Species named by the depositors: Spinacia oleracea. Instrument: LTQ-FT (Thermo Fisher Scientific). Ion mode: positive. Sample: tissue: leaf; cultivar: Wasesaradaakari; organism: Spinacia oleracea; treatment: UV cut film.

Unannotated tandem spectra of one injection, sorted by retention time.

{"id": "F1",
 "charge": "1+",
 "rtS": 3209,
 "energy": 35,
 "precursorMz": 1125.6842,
 "peaks": [[864.4242, 25], [865.5256, 33], [900.4806, 15], [949.5691, 14], [950.5701, 25], [968.5204, 15], [995.5447, 38], [996.5300, 83], [1038.8699, 35], [1039.6455, 52], [1063.6292, 20], [1066.5242, 406], [1067.5801, 1000], [1068.5886, 53], [1097.5908, 32], [1106.5725, 78], [1107.5654, 280], [1108.5743, 15]]}

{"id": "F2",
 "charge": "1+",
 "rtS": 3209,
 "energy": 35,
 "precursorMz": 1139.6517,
 "peaks": [[879.5127, 13], [914.4775, 13], [1010.4319, 45], [1053.5079, 49], [1081.4731, 1000], [1082.6217, 78], [1111.4705, 34], [1121.5159, 369], [1122.5009, 33]]}

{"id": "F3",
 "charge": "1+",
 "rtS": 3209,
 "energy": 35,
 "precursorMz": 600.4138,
 "peaks": [[207.2179, 216], [209.2474, 198], [221.1579, 706], [222.1288, 243], [223.0913, 234], [299.1825, 302], [365.2424, 284], [377.2281, 234], [391.3228, 496], [392.2664, 266], [419.2524, 725], [420.3713, 373], [431.3519, 217], [432.2943, 225], [543.3744, 317], [544.4596, 211], [581.3087, 691], [582.4330, 1000]]}

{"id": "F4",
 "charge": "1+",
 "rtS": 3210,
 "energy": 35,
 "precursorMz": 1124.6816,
 "peaks": [[863.4067, 23], [864.3784, 32], [899.5773, 22], [949.6044, 20], [967.5619, 12], [994.4725, 39], [995.5516, 84], [1037.5029, 25], [1038.5271, 63], [1062.7405, 19], [1065.5680, 414], [1066.5310, 1000], [1067.6196, 61], [1095.5513, 14], [1096.6173, 35], [1105.7402, 119], [1106.6174, 249], [1107.6582, 14]]}

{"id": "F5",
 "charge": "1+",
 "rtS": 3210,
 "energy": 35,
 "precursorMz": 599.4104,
 "peaks": [[195.2070, 161], [197.2453, 177], [221.1512, 752], [247.2209, 283], [259.1593, 164], [263.2479, 185], [289.3021, 185], [299.3661, 325], [377.1164, 166], [387.3741, 221], [391.3132, 420], [413.1341, 187], [419.3743, 755], [431.3256, 314], [507.2972, 390], [541.4388, 160], [543.2491, 455], [581.4308, 1000]]}

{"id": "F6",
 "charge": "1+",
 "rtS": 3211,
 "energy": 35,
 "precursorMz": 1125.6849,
 "peaks": [[863.5818, 14], [864.4573, 22], [865.5050, 25], [900.5428, 15], [949.8097, 14], [950.7352, 15], [995.5493, 49], [996.4929, 79], [1038.4753, 25], [1039.5964, 63], [1063.7686, 25], [1066.4592, 436], [1067.5139, 1000], [1068.5938, 46], [1096.5574, 15], [1097.6367, 34], [1106.6847, 98], [1107.5883, 266]]}

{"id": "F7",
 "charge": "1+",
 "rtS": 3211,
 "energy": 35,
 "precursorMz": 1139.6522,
 "peaks": [[879.4762, 14], [914.4373, 21], [1010.4561, 52], [1053.5947, 45], [1081.4991, 1000], [1082.5188, 73], [1111.4543, 29], [1121.4757, 357], [1122.6558, 34]]}

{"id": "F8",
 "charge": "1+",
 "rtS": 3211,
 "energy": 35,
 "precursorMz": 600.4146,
 "peaks": [[181.1967, 212], [203.2040, 156], [209.1852, 241], [221.1964, 605], [222.1969, 280], [223.1852, 196], [247.1369, 174], [287.2952, 155], [299.2537, 267], [391.3619, 242], [392.3905, 148], [419.1702, 334], [420.3586, 272], [432.3207, 166], [508.4223, 172], [544.3453, 205], [581.3472, 462], [582.3936, 1000]]}

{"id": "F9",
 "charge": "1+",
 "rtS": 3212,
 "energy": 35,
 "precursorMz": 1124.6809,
 "peaks": [[863.4453, 39], [864.4509, 37], [898.5216, 14], [899.5638, 18], [948.5605, 14], [949.5143, 23], [994.5164, 47], [995.5708, 87], [1037.5769, 36], [1038.5837, 64], [1062.6016, 18], [1065.5332, 598], [1066.5497, 1000], [1067.6135, 52], [1095.6812, 22], [1096.5704, 35], [1105.4988, 137], [1106.5215, 256]]}

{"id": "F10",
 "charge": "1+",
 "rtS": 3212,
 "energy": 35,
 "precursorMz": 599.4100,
 "peaks": [[209.1064, 163], [221.2830, 536], [223.2196, 178], [251.3076, 117], [285.2664, 144], [299.1607, 214], [301.2356, 114], [365.3079, 158], [377.4620, 171], [387.3255, 164], [391.2560, 229], [413.3575, 210], [419.3644, 308], [431.2503, 238], [507.4565, 519], [541.3574, 137], [543.2168, 268], [581.3756, 1000]]}

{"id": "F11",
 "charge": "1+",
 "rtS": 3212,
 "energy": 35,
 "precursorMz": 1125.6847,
 "peaks": [[864.5134, 45], [865.5054, 24], [899.5459, 22], [949.5955, 25], [950.6495, 20], [995.6174, 93], [996.6069, 65], [1038.6716, 50], [1039.6227, 53], [1062.6255, 22], [1065.9810, 185], [1066.6382, 1000], [1067.5708, 878], [1068.6105, 20], [1096.5415, 40], [1097.6353, 30], [1106.5464, 273], [1107.5939, 244]]}

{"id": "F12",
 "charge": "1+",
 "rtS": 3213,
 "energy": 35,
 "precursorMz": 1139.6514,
 "peaks": [[879.5311, 15], [914.5232, 19], [1010.4727, 46], [1053.5303, 50], [1081.5289, 1000], [1082.4819, 83], [1111.4749, 23], [1121.5428, 404], [1122.6771, 23]]}

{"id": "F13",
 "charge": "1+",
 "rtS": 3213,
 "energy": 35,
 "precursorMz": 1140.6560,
 "peaks": [[880.5137, 13], [914.7393, 14], [915.6245, 12], [1010.5476, 23], [1011.5862, 45], [1053.5745, 22], [1054.6818, 47], [1081.5732, 500], [1082.5249, 1000], [1083.6184, 40], [1111.5128, 17], [1112.6066, 29], [1121.5496, 166], [1122.5660, 407], [1123.7019, 21]]}

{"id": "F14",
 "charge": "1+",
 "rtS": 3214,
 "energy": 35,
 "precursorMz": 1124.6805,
 "peaks": [[863.4895, 44], [864.4572, 37], [898.4910, 19], [899.4731, 19], [948.5833, 20], [949.6473, 22], [994.5688, 90], [995.5887, 89], [1037.5671, 46], [1038.5530, 62], [1061.7798, 20], [1065.6128, 901], [1066.5627, 1000], [1067.6183, 41], [1095.5804, 33], [1096.6436, 31], [1105.5667, 207], [1106.6167, 262]]}

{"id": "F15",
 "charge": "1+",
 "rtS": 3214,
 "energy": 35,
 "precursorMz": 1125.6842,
 "peaks": [[864.3048, 26], [865.4062, 28], [900.5109, 11], [950.5591, 18], [995.7688, 38], [996.5695, 55], [1038.6039, 24], [1039.5488, 61], [1063.6804, 19], [1066.5352, 331], [1067.5701, 1000], [1068.5919, 44], [1079.6318, 11], [1096.6105, 12], [1097.6393, 27], [1106.8506, 74], [1107.6420, 260], [1108.7548, 11]]}

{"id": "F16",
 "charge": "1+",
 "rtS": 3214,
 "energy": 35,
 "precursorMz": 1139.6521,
 "peaks": [[879.4490, 18], [914.4860, 17], [1010.5056, 49], [1053.5463, 51], [1077.6448, 11], [1080.9270, 69], [1081.5292, 1000], [1082.5446, 84], [1111.5137, 25], [1121.5056, 411], [1122.6428, 36]]}

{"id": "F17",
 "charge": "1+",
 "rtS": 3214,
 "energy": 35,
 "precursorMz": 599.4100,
 "peaks": [[181.1578, 170], [209.0851, 196], [221.2123, 677], [265.2336, 169], [273.3133, 221], [289.2215, 169], [299.1534, 178], [311.2237, 164], [313.3262, 179], [361.1215, 216], [373.2596, 161], [377.3546, 289], [391.2836, 309], [419.3282, 582], [431.3052, 217], [507.4041, 866], [541.3387, 155], [581.4055, 1000]]}

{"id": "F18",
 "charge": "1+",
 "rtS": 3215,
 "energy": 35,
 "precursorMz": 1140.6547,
 "peaks": [[879.4456, 22], [880.4695, 15], [914.4415, 12], [915.4271, 16], [1010.4995, 31], [1011.4994, 47], [1053.4430, 18], [1054.4989, 47], [1081.5272, 602], [1082.4955, 1000], [1083.5110, 55], [1111.6163, 16], [1112.5295, 20], [1121.5684, 198], [1122.5309, 408], [1123.5785, 24]]}

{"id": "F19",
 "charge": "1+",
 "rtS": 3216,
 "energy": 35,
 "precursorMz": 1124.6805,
 "peaks": [[863.4741, 29], [864.4342, 32], [899.5029, 16], [949.5187, 18], [994.5547, 63], [995.5134, 77], [1037.5594, 41], [1038.5448, 61], [1061.6558, 16], [1062.6962, 23], [1065.5596, 691], [1066.5542, 1000], [1067.6105, 47], [1095.4878, 24], [1096.6013, 31], [1105.5830, 170], [1106.5902, 249], [1107.6549, 15]]}

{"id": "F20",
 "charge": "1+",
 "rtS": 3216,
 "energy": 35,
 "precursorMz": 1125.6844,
 "peaks": [[864.4896, 37], [865.4668, 27], [899.5422, 18], [900.5419, 15], [949.5787, 15], [950.5986, 22], [995.3660, 67], [996.5311, 82], [1038.5388, 38], [1039.5874, 56], [1063.7101, 18], [1066.4952, 670], [1067.5393, 1000], [1068.5873, 49], [1096.5585, 26], [1097.5203, 41], [1106.5654, 142], [1107.5095, 267]]}

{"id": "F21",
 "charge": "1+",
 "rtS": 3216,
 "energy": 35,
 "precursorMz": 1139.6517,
 "peaks": [[879.3201, 19], [914.5203, 18], [1010.4116, 48], [1053.5085, 56], [1081.5056, 1000], [1082.5081, 65], [1111.4956, 26], [1121.5238, 379], [1122.5205, 30]]}

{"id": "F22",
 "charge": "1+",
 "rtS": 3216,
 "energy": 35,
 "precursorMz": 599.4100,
 "peaks": [[207.0371, 133], [221.1670, 600], [251.2115, 141], [273.1222, 151], [285.2454, 123], [299.1026, 124], [313.3038, 132], [377.3277, 163], [391.2910, 247], [413.1700, 133], [419.2988, 196], [431.2505, 199], [441.3207, 117], [507.4459, 709], [541.3652, 142], [543.1053, 242], [563.5486, 152], [581.4077, 1000]]}

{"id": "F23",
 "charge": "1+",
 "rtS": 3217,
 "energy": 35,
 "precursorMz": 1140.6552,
 "peaks": [[880.4437, 14], [914.4824, 11], [915.4818, 16], [1010.5177, 32], [1011.4653, 55], [1053.5972, 25], [1054.5696, 43], [1078.6479, 15], [1081.5422, 602], [1082.5203, 1000], [1083.5660, 38], [1111.5541, 20], [1112.5461, 27], [1121.5212, 221], [1122.5441, 377], [1123.6078, 18]]}

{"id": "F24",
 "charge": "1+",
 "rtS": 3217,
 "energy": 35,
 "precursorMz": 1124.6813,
 "peaks": [[768.3404, 11], [863.4119, 24], [864.4110, 36], [899.5455, 17], [949.5834, 18], [994.5083, 38], [995.4990, 84], [1037.5696, 29], [1038.5925, 63], [1062.5829, 22], [1065.5303, 394], [1066.5652, 1000], [1067.5753, 66], [1095.6769, 15], [1096.5344, 26], [1105.5728, 86], [1106.5806, 288], [1107.6064, 16]]}

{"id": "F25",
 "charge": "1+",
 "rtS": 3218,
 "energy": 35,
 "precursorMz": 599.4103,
 "peaks": [[203.2018, 138], [207.2035, 166], [209.2002, 192], [221.1431, 525], [251.2219, 106], [281.1711, 109], [285.2716, 115], [289.1843, 128], [299.3040, 115], [311.1731, 102], [387.1976, 112], [389.3406, 108], [391.2310, 273], [419.4050, 281], [507.2500, 1000], [543.2899, 123], [563.4066, 160], [581.3027, 950]]}

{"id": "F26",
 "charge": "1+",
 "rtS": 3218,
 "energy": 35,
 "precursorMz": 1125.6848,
 "peaks": [[863.6936, 19], [864.5129, 26], [865.4971, 24], [899.4669, 17], [950.5950, 20], [995.5802, 57], [996.5566, 78], [1038.6786, 38], [1039.6240, 76], [1063.6637, 21], [1065.9283, 114], [1066.6584, 669], [1067.5896, 1000], [1068.5403, 41], [1096.5276, 25], [1097.6558, 40], [1106.6765, 203], [1107.6187, 261]]}

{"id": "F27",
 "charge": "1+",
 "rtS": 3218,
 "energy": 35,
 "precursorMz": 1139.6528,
 "peaks": [[879.4407, 17], [914.4321, 17], [1010.4917, 40], [1053.4873, 47], [1081.5234, 1000], [1082.5544, 86], [1111.6769, 23], [1121.5360, 377], [1122.6121, 28]]}

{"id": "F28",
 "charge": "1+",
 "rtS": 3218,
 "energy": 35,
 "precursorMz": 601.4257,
 "peaks": [[203.0635, 147], [209.2328, 136], [224.0995, 109], [260.2957, 162], [273.2592, 147], [365.2938, 156], [375.4630, 159], [392.3090, 203], [419.2089, 136], [420.4878, 121], [432.5308, 145], [508.2884, 313], [509.3158, 217], [542.5139, 144], [543.3480, 123], [565.2899, 282], [582.3049, 1000], [583.3085, 868]]}

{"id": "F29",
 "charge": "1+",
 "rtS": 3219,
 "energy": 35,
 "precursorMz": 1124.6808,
 "peaks": [[863.3168, 14], [864.5269, 31], [899.4327, 20], [912.5126, 14], [949.5715, 26], [967.5365, 15], [994.4778, 38], [995.5334, 88], [1037.5597, 18], [1038.6307, 60], [1062.7661, 18], [1065.6587, 396], [1066.5820, 1000], [1067.5577, 77], [1096.6172, 38], [1105.8761, 105], [1106.5846, 236], [1107.5691, 21]]}

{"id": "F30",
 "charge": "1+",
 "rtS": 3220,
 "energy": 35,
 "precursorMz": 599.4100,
 "peaks": [[207.1532, 100], [209.1580, 110], [221.1374, 290], [235.2305, 83], [249.2046, 73], [273.1591, 91], [299.1231, 134], [364.9561, 124], [377.2919, 134], [391.3268, 162], [413.3041, 99], [419.2935, 138], [441.4126, 103], [507.3013, 1000], [541.2893, 72], [543.4402, 96], [563.4294, 126], [581.3388, 850]]}

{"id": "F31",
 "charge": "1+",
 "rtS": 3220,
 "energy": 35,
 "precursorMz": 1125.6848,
 "peaks": [[863.6097, 15], [864.4626, 33], [865.4136, 21], [899.5830, 23], [949.6082, 20], [950.6953, 18], [995.6011, 78], [996.6569, 69], [1038.5657, 51], [1039.5807, 54], [1063.5946, 21], [1066.4889, 972], [1067.5393, 1000], [1068.6147, 38], [1096.5967, 28], [1097.6306, 35], [1106.5944, 242], [1107.6008, 262]]}

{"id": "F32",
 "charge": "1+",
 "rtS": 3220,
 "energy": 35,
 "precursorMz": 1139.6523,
 "peaks": [[879.4852, 14], [914.3953, 20], [1010.5179, 54], [1037.6171, 12], [1053.4958, 41], [1081.4982, 1000], [1082.6025, 89], [1111.4896, 30], [1121.4910, 382], [1122.4814, 26]]}

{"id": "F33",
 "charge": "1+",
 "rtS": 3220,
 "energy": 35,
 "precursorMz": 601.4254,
 "peaks": [[203.2586, 151], [221.0572, 389], [222.1067, 258], [248.1449, 151], [251.3089, 207], [286.2258, 153], [374.4449, 172], [378.0851, 167], [420.3135, 209], [507.2932, 330], [508.3893, 746], [509.3514, 730], [545.2159, 236], [547.5871, 170], [564.4206, 200], [565.4304, 389], [582.4083, 1000], [583.3865, 953]]}

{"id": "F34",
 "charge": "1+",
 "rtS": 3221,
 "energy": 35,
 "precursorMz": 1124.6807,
 "peaks": [[863.5074, 24], [864.4388, 30], [898.4694, 14], [899.5781, 18], [948.5137, 14], [949.6694, 24], [994.5206, 43], [995.5428, 78], [1037.5381, 22], [1038.5599, 66], [1062.6643, 18], [1065.5737, 409], [1066.5343, 1000], [1067.4874, 55], [1096.5875, 29], [1105.5681, 87], [1106.5859, 269], [1107.5708, 15]]}

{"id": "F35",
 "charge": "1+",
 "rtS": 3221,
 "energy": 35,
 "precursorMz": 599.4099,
 "peaks": [[209.2493, 96], [221.1903, 367], [233.1790, 79], [281.2626, 84], [285.2954, 80], [299.2721, 84], [311.1695, 85], [364.3454, 91], [365.3818, 80], [387.2164, 75], [391.2226, 153], [419.2230, 144], [431.1586, 117], [441.2408, 83], [507.3851, 1000], [541.4047, 76], [543.4117, 79], [581.4214, 773]]}

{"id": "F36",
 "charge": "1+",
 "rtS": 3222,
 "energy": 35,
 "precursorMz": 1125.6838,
 "peaks": [[863.5348, 17], [864.5178, 39], [865.4442, 31], [899.5613, 16], [900.4650, 18], [950.5856, 18], [995.5460, 60], [996.5238, 76], [1038.7300, 50], [1039.5795, 51], [1063.7532, 23], [1066.5342, 704], [1067.5327, 1000], [1068.6497, 38], [1096.5544, 22], [1097.5557, 41], [1106.5813, 157], [1107.5873, 281]]}

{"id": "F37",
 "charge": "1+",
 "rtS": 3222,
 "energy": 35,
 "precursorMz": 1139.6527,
 "peaks": [[879.3973, 17], [914.4154, 19], [1010.4849, 43], [1053.5210, 39], [1081.4929, 1000], [1082.4772, 104], [1111.5166, 19], [1121.5193, 370], [1122.5695, 32]]}

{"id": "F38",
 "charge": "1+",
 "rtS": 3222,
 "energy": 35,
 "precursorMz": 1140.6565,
 "peaks": [[879.4319, 14], [880.3660, 16], [914.5280, 16], [915.5758, 16], [1010.5636, 46], [1011.6071, 46], [1038.5562, 12], [1053.5778, 30], [1054.5863, 56], [1078.6636, 11], [1081.5576, 709], [1082.5403, 1000], [1083.4805, 44], [1111.5222, 15], [1112.5488, 31], [1121.5415, 242], [1122.5408, 402], [1123.6506, 16]]}

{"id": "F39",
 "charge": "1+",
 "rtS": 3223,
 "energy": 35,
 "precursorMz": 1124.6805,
 "peaks": [[863.3895, 37], [864.3809, 29], [898.5701, 20], [899.6276, 24], [948.5344, 22], [949.6493, 27], [994.5508, 74], [995.5369, 73], [1037.5709, 50], [1038.5399, 61], [1061.7308, 17], [1065.5615, 734], [1066.5748, 1000], [1067.5605, 51], [1095.5317, 26], [1096.5994, 43], [1105.6227, 190], [1106.5903, 300]]}

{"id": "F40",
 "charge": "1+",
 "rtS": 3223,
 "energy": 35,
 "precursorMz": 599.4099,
 "peaks": [[195.2286, 98], [207.2585, 142], [209.2127, 106], [221.0685, 330], [245.1462, 76], [247.1841, 107], [299.3661, 126], [321.3986, 74], [329.3830, 76], [387.2956, 98], [391.1421, 115], [419.3068, 249], [431.2338, 137], [493.4211, 84], [507.3453, 1000], [543.2983, 82], [563.4172, 100], [581.4581, 717]]}

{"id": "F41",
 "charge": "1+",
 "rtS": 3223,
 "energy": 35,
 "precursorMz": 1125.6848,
 "peaks": [[864.4147, 25], [865.4529, 29], [900.5087, 17], [950.6573, 19], [995.7469, 63], [996.6469, 77], [1038.6309, 30], [1039.6060, 59], [1063.6847, 18], [1065.8252, 68], [1066.5840, 497], [1067.5366, 1000], [1068.5308, 45], [1096.5349, 16], [1097.5763, 38], [1106.5852, 119], [1107.6289, 271], [1108.5927, 12]]}

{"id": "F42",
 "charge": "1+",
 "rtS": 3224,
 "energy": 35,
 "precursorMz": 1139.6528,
 "peaks": [[879.3146, 12], [914.4476, 18], [1010.4595, 36], [1053.5857, 46], [1081.4943, 1000], [1082.6353, 76], [1111.5018, 26], [1121.5565, 386], [1122.6589, 34]]}

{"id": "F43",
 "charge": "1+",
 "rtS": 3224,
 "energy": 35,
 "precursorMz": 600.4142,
 "peaks": [[183.2299, 139], [209.0894, 157], [221.1163, 382], [251.0509, 177], [289.2641, 172], [352.3424, 146], [377.0681, 183], [378.1973, 185], [391.4200, 156], [392.4422, 143], [419.2362, 212], [420.4171, 185], [431.2675, 171], [507.4030, 750], [508.2960, 1000], [564.4788, 188], [581.4485, 663], [582.4028, 772]]}

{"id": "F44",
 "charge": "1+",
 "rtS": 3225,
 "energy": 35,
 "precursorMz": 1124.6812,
 "peaks": [[863.4785, 25], [864.5414, 32], [882.6584, 12], [898.4639, 14], [899.6466, 20], [949.5665, 27], [994.7419, 42], [995.5969, 75], [1037.6138, 24], [1038.5651, 58], [1062.6851, 18], [1065.5865, 322], [1066.5790, 1000], [1067.5808, 63], [1096.6633, 36], [1105.5781, 73], [1106.6285, 283], [1107.6178, 22]]}

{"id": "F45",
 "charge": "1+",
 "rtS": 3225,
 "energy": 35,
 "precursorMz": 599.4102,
 "peaks": [[207.1657, 145], [209.2543, 129], [221.1345, 357], [233.2078, 99], [235.2386, 105], [237.2735, 86], [247.2284, 107], [261.2336, 87], [281.2862, 114], [299.2039, 163], [391.3608, 140], [419.3603, 94], [493.3094, 106], [507.2995, 1000], [541.4179, 93], [543.4623, 110], [563.3079, 106], [581.4585, 806]]}

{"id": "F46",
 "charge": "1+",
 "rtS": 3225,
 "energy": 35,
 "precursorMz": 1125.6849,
 "peaks": [[864.4556, 16], [865.6014, 27], [900.5261, 13], [913.6324, 13], [950.6841, 23], [995.4984, 33], [996.5035, 73], [1039.5221, 59], [1063.7258, 24], [1065.8646, 33], [1066.7272, 235], [1067.5791, 1000], [1068.5684, 46], [1079.5088, 15], [1097.6002, 34], [1106.5691, 38], [1107.5889, 250], [1108.5797, 17]]}

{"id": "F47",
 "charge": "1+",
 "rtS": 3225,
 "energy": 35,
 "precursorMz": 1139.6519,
 "peaks": [[879.4532, 16], [914.4655, 18], [964.4969, 11], [982.5679, 11], [1010.4561, 49], [1053.5059, 51], [1077.5875, 12], [1081.4708, 1000], [1082.5065, 88], [1111.4885, 27], [1121.5590, 411], [1122.5874, 29]]}

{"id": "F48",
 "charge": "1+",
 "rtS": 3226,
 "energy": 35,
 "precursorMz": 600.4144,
 "peaks": [[203.0257, 108], [207.1895, 114], [209.1613, 143], [221.1279, 419], [223.1746, 99], [251.1422, 95], [263.2260, 107], [299.1691, 124], [377.2509, 160], [391.3531, 257], [419.2477, 176], [431.2222, 132], [507.3027, 809], [508.3560, 412], [543.2895, 184], [563.3452, 183], [581.3256, 1000], [582.3825, 440]]}

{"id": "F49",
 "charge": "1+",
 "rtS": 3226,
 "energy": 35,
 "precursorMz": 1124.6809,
 "peaks": [[863.4618, 21], [864.4965, 33], [898.5302, 13], [899.5223, 20], [949.6473, 20], [994.4519, 32], [995.5256, 80], [1037.6084, 24], [1038.5579, 60], [1062.6179, 15], [1065.4834, 417], [1066.5366, 1000], [1067.6119, 79], [1095.5177, 17], [1096.5052, 36], [1105.5906, 125], [1106.6069, 237], [1107.7106, 13]]}

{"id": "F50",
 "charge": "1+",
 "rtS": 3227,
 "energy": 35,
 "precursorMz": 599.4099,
 "peaks": [[197.2046, 118], [203.2014, 96], [207.1610, 108], [208.9658, 132], [221.1731, 403], [261.1525, 89], [263.2335, 88], [273.3265, 83], [299.2587, 99], [313.2056, 94], [321.2468, 106], [359.2797, 94], [377.2029, 97], [391.2299, 194], [419.3453, 231], [507.3895, 913], [563.4489, 93], [581.4625, 1000]]}

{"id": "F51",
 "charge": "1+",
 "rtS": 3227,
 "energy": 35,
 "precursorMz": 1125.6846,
 "peaks": [[864.4641, 19], [865.4548, 31], [899.6287, 14], [900.6143, 14], [950.4720, 20], [968.6877, 13], [995.6218, 24], [996.5364, 77], [1038.9178, 14], [1039.6696, 50], [1063.6965, 17], [1065.4553, 20], [1066.7576, 369], [1067.6204, 1000], [1068.5398, 56], [1097.7136, 28], [1107.4967, 343], [1108.7316, 12]]}

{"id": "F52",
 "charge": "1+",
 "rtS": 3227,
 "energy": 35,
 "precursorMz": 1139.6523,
 "peaks": [[879.4426, 18], [914.4492, 17], [1010.5239, 47], [1053.5654, 50], [1081.5139, 1000], [1082.5515, 81], [1111.5908, 27], [1121.5481, 388], [1122.5271, 31]]}

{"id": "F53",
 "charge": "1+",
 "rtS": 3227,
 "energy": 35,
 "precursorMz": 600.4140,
 "peaks": [[195.1488, 189], [221.2089, 646], [223.1667, 154], [247.2171, 146], [261.1553, 139], [273.1961, 135], [275.2271, 162], [299.2952, 143], [365.2668, 182], [391.2917, 188], [419.2557, 193], [420.3672, 181], [507.2625, 759], [508.2459, 1000], [544.2895, 142], [564.4990, 165], [581.3078, 810], [582.4055, 908]]}

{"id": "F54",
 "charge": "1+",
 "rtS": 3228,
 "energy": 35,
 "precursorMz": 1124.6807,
 "peaks": [[863.4716, 28], [864.4469, 35], [898.5327, 12], [899.5729, 19], [949.5658, 24], [994.4888, 48], [995.5532, 83], [1037.6528, 33], [1038.6443, 59], [1062.6561, 16], [1065.5544, 513], [1066.5294, 1000], [1067.6439, 53], [1095.5208, 17], [1096.6550, 32], [1105.5436, 114], [1106.5552, 279], [1107.5968, 13]]}

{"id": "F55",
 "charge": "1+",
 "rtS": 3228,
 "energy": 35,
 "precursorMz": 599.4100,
 "peaks": [[181.0987, 83], [207.1988, 115], [221.1231, 391], [251.1177, 101], [273.2253, 72], [281.2603, 93], [299.2723, 138], [311.2983, 77], [373.3106, 73], [377.2509, 98], [391.2543, 175], [419.2120, 158], [489.2477, 101], [507.3537, 1000], [525.4698, 111], [543.3017, 125], [563.4630, 81], [581.4272, 674]]}

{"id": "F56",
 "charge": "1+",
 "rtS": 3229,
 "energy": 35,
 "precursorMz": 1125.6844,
 "peaks": [[864.4425, 43], [865.5227, 28], [899.4656, 23], [900.5663, 15], [949.5687, 17], [950.6272, 23], [995.5454, 84], [996.5364, 73], [1038.5630, 52], [1039.5702, 62], [1066.5454, 1000], [1067.5522, 952], [1068.5110, 42], [1096.6088, 35], [1097.5934, 35], [1106.5913, 219], [1107.5774, 281], [1108.6254, 16]]}

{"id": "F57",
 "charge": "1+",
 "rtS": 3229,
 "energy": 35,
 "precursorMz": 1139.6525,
 "peaks": [[879.5425, 16], [914.4783, 11], [1010.5056, 55], [1037.5039, 11], [1053.5243, 45], [1077.5382, 11], [1081.5015, 1000], [1082.5273, 81], [1111.6379, 25], [1121.5667, 377], [1122.6924, 35]]}

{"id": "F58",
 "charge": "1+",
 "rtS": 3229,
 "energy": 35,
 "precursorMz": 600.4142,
 "peaks": [[209.2481, 101], [221.2187, 434], [222.2274, 164], [233.0067, 106], [247.2644, 118], [273.2028, 120], [289.2448, 131], [313.3535, 148], [365.3210, 140], [377.3690, 129], [387.2687, 115], [391.3536, 200], [419.3125, 147], [420.3900, 119], [507.3226, 655], [508.3958, 728], [581.3829, 616], [582.4092, 1000]]}

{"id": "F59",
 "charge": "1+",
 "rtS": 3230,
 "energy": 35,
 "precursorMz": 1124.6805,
 "peaks": [[863.4347, 27], [864.4368, 36], [898.5115, 19], [899.5308, 21], [948.5399, 21], [949.5736, 17], [994.6132, 78], [995.5969, 91], [1037.5830, 45], [1038.6094, 70], [1062.6147, 23], [1065.5570, 926], [1066.5725, 1000], [1067.5813, 43], [1095.6177, 34], [1096.5988, 40], [1105.5790, 206], [1106.6052, 262]]}

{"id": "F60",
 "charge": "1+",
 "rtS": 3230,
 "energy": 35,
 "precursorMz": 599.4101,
 "peaks": [[207.2607, 87], [209.2200, 80], [221.2330, 349], [223.1598, 99], [263.2322, 95], [275.2707, 92], [291.1946, 83], [299.2431, 99], [313.2052, 86], [375.1708, 81], [377.1402, 116], [391.2575, 135], [419.3428, 222], [507.3892, 1000], [525.1426, 84], [543.2484, 84], [563.3458, 81], [581.3532, 857]]}

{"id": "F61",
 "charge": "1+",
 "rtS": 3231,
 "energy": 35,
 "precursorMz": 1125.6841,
 "peaks": [[864.4309, 31], [865.4822, 25], [882.4578, 12], [900.5026, 14], [950.5704, 26], [995.7611, 54], [996.5969, 67], [1038.5518, 23], [1039.5642, 74], [1063.7732, 16], [1065.6467, 35], [1066.6963, 410], [1067.5642, 1000], [1068.5188, 53], [1097.6061, 32], [1106.6917, 74], [1107.5956, 249], [1108.6512, 16]]}

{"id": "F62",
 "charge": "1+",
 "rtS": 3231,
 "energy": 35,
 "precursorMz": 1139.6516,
 "peaks": [[879.4612, 17], [914.4919, 14], [1010.4648, 46], [1053.4753, 54], [1081.5022, 1000], [1082.5330, 78], [1111.5339, 27], [1121.5093, 383], [1122.6101, 31]]}

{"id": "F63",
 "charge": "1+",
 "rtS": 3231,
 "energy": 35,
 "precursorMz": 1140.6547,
 "peaks": [[879.4647, 15], [880.4845, 11], [914.3770, 14], [915.5542, 18], [1010.4609, 47], [1011.4404, 53], [1053.4556, 38], [1054.5338, 54], [1081.5114, 865], [1082.5042, 1000], [1083.5078, 47], [1111.6049, 16], [1112.6412, 27], [1121.5424, 334], [1122.5333, 427], [1123.6052, 19]]}

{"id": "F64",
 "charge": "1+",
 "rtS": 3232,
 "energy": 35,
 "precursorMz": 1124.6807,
 "peaks": [[863.4197, 31], [864.4343, 40], [898.5193, 16], [899.5125, 17], [949.5348, 21], [994.5303, 51], [995.5398, 90], [1037.5521, 31], [1038.5520, 72], [1062.7054, 16], [1065.5886, 604], [1066.5582, 1000], [1067.5276, 54], [1095.5342, 19], [1096.6080, 35], [1105.5723, 138], [1106.5823, 263], [1107.5632, 16]]}

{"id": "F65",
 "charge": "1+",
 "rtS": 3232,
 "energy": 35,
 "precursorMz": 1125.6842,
 "peaks": [[864.4724, 32], [865.4792, 25], [899.5417, 21], [949.6167, 19], [950.6471, 17], [995.5803, 52], [996.5627, 75], [1038.7596, 35], [1039.6121, 54], [1065.6398, 54], [1066.5750, 648], [1067.5582, 1000], [1068.5295, 50], [1096.8591, 24], [1097.6544, 31], [1106.5879, 154], [1107.6121, 273], [1108.6383, 17]]}

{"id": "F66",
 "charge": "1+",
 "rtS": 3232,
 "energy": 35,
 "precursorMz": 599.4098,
 "peaks": [[197.1062, 94], [203.0836, 122], [207.2088, 136], [221.0892, 269], [223.2159, 90], [233.1876, 114], [235.2886, 81], [281.1714, 114], [299.2454, 84], [365.4022, 85], [377.3422, 115], [391.3474, 118], [415.2182, 94], [419.4191, 202], [431.4354, 145], [507.3156, 1000], [563.1403, 149], [581.4431, 854]]}

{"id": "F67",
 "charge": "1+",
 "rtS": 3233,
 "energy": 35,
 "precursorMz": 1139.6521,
 "peaks": [[879.5824, 14], [914.5260, 20], [1010.4229, 44], [1037.4470, 10], [1053.5625, 49], [1077.4436, 10], [1080.9089, 93], [1081.5272, 1000], [1082.5776, 93], [1111.7064, 20], [1121.4957, 410], [1122.5981, 35]]}

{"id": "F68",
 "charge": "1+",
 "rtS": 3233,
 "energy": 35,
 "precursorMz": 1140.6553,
 "peaks": [[879.4197, 12], [880.4130, 21], [914.5835, 14], [915.5558, 18], [1010.4412, 37], [1011.5182, 44], [1053.4781, 25], [1054.5363, 45], [1081.4672, 646], [1082.4844, 1000], [1083.6084, 48], [1111.4482, 12], [1112.4462, 24], [1121.4802, 240], [1122.4771, 400], [1123.5210, 25]]}

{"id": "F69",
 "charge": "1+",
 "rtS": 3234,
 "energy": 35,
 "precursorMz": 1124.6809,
 "peaks": [[863.6770, 17], [864.4303, 29], [882.5414, 13], [899.4858, 21], [949.4614, 27], [994.5256, 25], [995.5696, 94], [1037.5488, 14], [1038.6023, 77], [1062.6792, 24], [1065.7245, 259], [1066.5730, 1000], [1067.6459, 70], [1078.5439, 13], [1096.5627, 23], [1105.6456, 28], [1106.6040, 265], [1107.6400, 23]]}

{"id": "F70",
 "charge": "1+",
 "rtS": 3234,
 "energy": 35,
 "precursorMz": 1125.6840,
 "peaks": [[864.4679, 32], [865.4758, 29], [899.4921, 20], [900.4934, 20], [949.5741, 20], [950.5189, 21], [995.5829, 66], [996.6146, 86], [1038.6259, 47], [1039.5988, 52], [1065.8485, 123], [1066.5771, 737], [1067.5575, 1000], [1068.5229, 35], [1096.5525, 28], [1097.5659, 42], [1106.5410, 201], [1107.5627, 289]]}

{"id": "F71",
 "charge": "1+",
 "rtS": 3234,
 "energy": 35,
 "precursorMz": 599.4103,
 "peaks": [[203.2138, 153], [207.2603, 96], [209.0984, 83], [221.2441, 197], [223.1618, 79], [235.1605, 111], [247.0933, 72], [343.1299, 113], [355.2781, 92], [359.3799, 120], [365.2579, 99], [377.2744, 163], [391.2889, 137], [507.3411, 1000], [525.3496, 76], [543.3389, 85], [563.2195, 184], [581.4588, 813]]}

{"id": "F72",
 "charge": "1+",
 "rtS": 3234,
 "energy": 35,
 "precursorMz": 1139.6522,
 "peaks": [[783.3008, 12], [879.4146, 12], [914.4556, 22], [1010.3578, 60], [1053.5475, 54], [1077.5957, 14], [1080.9089, 88], [1081.5286, 1000], [1082.5886, 104], [1093.4441, 10], [1111.5265, 26], [1121.5015, 406], [1122.4817, 42]]}

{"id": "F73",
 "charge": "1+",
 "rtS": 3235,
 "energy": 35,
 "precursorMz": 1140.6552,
 "peaks": [[879.5231, 12], [915.5306, 10], [1010.4839, 20], [1011.4342, 48], [1053.4575, 13], [1054.4672, 45], [1081.6925, 406], [1082.5737, 1000], [1083.7018, 46], [1111.7036, 14], [1112.6866, 25], [1121.5067, 105], [1122.5408, 438], [1123.6365, 18]]}

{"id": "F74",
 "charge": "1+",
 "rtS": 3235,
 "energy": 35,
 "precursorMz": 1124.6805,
 "peaks": [[863.5018, 15], [864.4287, 28], [899.5715, 14], [949.6278, 22], [967.5468, 12], [994.4598, 27], [995.4946, 75], [1037.7449, 20], [1038.5641, 63], [1062.7439, 15], [1065.5054, 204], [1066.5408, 1000], [1067.6536, 54], [1096.5637, 38], [1105.7006, 58], [1106.5814, 255], [1107.5403, 15]]}
